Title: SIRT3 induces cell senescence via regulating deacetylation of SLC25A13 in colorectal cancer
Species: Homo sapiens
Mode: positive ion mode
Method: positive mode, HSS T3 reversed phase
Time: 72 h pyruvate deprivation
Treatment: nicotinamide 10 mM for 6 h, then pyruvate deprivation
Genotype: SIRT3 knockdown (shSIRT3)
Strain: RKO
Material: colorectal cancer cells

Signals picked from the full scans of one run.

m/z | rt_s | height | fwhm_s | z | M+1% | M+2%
273.1657 | 554 | 3.1e5 | 7 | - | - | -
331.1068 | 554 | 2.9e5 | 5 | - | - | -
244.0626 | 555 | 6.0e5 | 4 | - | - | -
220.0957 | 555 | 5.6e5 | 4 | - | - | -
287.1449 | 555 | 5.4e5 | 9 | - | - | -
265.1631 | 555 | 4.0e5 | 9 | - | - | -
769.1472 | 555 | 3.0e5 | 23 | - | - | -
238.1061 | 555 | 2.7e5 | 4 | - | - | -
315.6603 | 557 | 1.8e6 | 6 | 2 | 27 | -
194.0803 | 557 | 6.6e5 | 6 | - | - | -
318.2985 | 557 | 3.0e5 | 6 | - | - | -
218.1376 | 558 | 9.1e5 | 5 | - | - | -
168.1011 | 558 | 5.9e5 | 5 | - | - | -
214.1063 | 558 | 5.1e5 | 5 | - | - | -
278.1008 | 558 | 4.4e5 | 5 | - | - | -
410.1357 | 558 | 4.2e5 | 5 | - | - | -
344.6629 | 559 | 4.1e5 | 9 | - | - | -
304.1559 | 559 | 4.1e5 | 4 | - | - | -
345.2186 | 560 | 1.4e6 | 5 | - | - | -
335.1040 | 560 | 7.6e5 | 8 | - | - | -
448.2088 | 560 | 3.9e5 | 7 | - | - | -
173.1131 | 561 | 5.0e5 | 4 | - | - | -
779.3309 | 562 | 2.9e5 | 18 | - | - | -
110.5215 | 563 | 6.3e5 | 12 | - | - | -
402.2034 | 563 | 4.9e5 | 5 | - | - | -
290.1403 | 563 | 4.0e5 | 4 | - | - | -
120.0440 | 563 | 3.2e5 | 5 | - | - | -
418.1979 | 563 | 2.9e5 | 5 | - | - | -
114.1093 | 564 | 1.0e6 | 6 | - | - | -
143.1028 | 564 | 8.9e5 | 6 | - | - | -
160.0418 | 564 | 8.0e5 | 7 | - | - | -
167.1033 | 564 | 5.9e5 | 7 | - | - | -
210.1842 | 564 | 5.0e5 | 5 | - | - | -
329.1874 | 564 | 3.9e5 | 4 | - | - | -
227.2106 | 564 | 3.5e5 | 7 | - | - | -
447.0520 | 564 | 3.1e5 | 5 | - | - | -
325.1198 | 564 | 2.8e5 | 4 | - | - | -
186.6185 | 564 | 2.8e5 | 4 | - | - | -
769.3283 | 564 | 2.7e5 | 10 | - | - | -
179.0629 | 565 | 2.1e6 | 5 | - | - | -
347.1251 | 565 | 4.7e5 | 4 | - | - | -
375.0963 | 565 | 4.0e5 | 7 | - | - | -
153.0538 | 565 | 4.0e5 | 5 | - | - | -
317.3143 | 566 | 5.6e5 | 6 | - | - | -
544.2294 | 566 | 5.5e5 | 4 | - | - | -
112.5193 | 566 | 2.8e5 | 26 | - | - | -
265.0681 | 568 | 2.7e6 | 5 | 1 | 11 | -
190.0327 | 568 | 9.9e5 | 5 | - | - | -
157.1328 | 568 | 8.5e5 | 5 | - | - | -
507.1473 | 568 | 6.7e5 | 4 | - | - | -
244.0835 | 568 | 6.7e5 | 4 | - | - | -
360.0131 | 568 | 5.4e5 | 4 | - | - | -
659.6659 | 568 | 3.5e5 | 8 | - | - | -
693.6889 | 569 | 2.1e6 | 5 | 3 | 139 | -
111.0390 | 569 | 1.3e6 | 121 | - | - | -
171.1007 | 569 | 6.4e5 | 6 | - | - | -
288.1574 | 569 | 5.0e5 | 6 | - | - | -
189.1111 | 569 | 4.9e5 | 6 | - | - | -
769.2369 | 569 | 4.6e5 | 10 | - | - | -
125.0957 | 569 | 3.8e5 | 56 | - | - | -
659.7433 | 571 | 2.9e5 | 21 | - | - | -
500.2397 | 572 | 5.2e5 | 4 | - | - | -
313.1603 | 572 | 3.2e5 | 4 | - | - | -
705.3862 | 572 | 3.0e5 | 11 | - | - | -
110.5215 | 573 | 6.0e5 | 9 | - | - | -
403.0901 | 573 | 4.6e5 | 6 | - | - | -
218.1198 | 573 | 3.4e5 | 5 | - | - | -
157.1216 | 574 | 4.1e5 | 9 | - | - | -
219.1368 | 574 | 3.3e5 | 4 | - | - | -
190.0704 | 574 | 2.9e5 | 4 | - | - | -
544.2294 | 575 | 1.2e6 | 6 | 1 | 29 | -
139.1111 | 575 | 4.9e5 | 17 | - | - | -
857.2643 | 575 | 3.8e5 | 10 | - | - | -
188.2000 | 575 | 3.0e5 | 4 | - | - | -
232.1683 | 576 | 1.1e6 | 5 | - | - | -
198.1479 | 576 | 5.7e5 | 5 | - | - | -
216.1584 | 576 | 4.8e5 | 5 | - | - | -
149.0226 | 577 | 4.1e6 | 6 | 1 | 9 | -
181.0486 | 577 | 1.4e6 | 5 | - | - | -
212.1270 | 577 | 4.1e5 | 6 | - | - | -
164.0415 | 577 | 3.8e5 | 8 | - | - | -
139.0172 | 577 | 3.7e5 | 107 | - | - | -
217.1060 | 578 | 7.9e5 | 5 | - | - | -
239.0876 | 578 | 5.7e5 | 5 | - | - | -
111.0802 | 578 | 3.6e5 | 73 | - | - | -
173.0801 | 578 | 3.2e5 | 7 | - | - | -
687.6853 | 579 | 5.0e5 | 5 | 3 | 108 | -
199.0890 | 579 | 4.0e5 | 5 | - | - | -
114.0731 | 580 | 1.7e6 | 78 | - | - | -
163.1320 | 580 | 1.4e6 | 5 | - | - | -
331.2073 | 580 | 3.7e5 | 7 | - | - | -
857.5635 | 580 | 3.1e5 | 9 | - | - | -
173.0846 | 580 | 3.0e5 | 4 | - | - | -
185.1137 | 581 | 6.8e5 | 5 | - | - | -
309.2253 | 581 | 6.6e5 | 7 | - | - | -
244.0624 | 581 | 3.3e5 | 5 | - | - | -
659.8213 | 581 | 3.1e5 | 12 | - | - | -
172.9555 | 581 | 2.9e5 | 115 | - | - | -
769.4206 | 581 | 2.9e5 | 17 | - | - | -
290.2672 | 582 | 1.3e6 | 5 | - | - | -
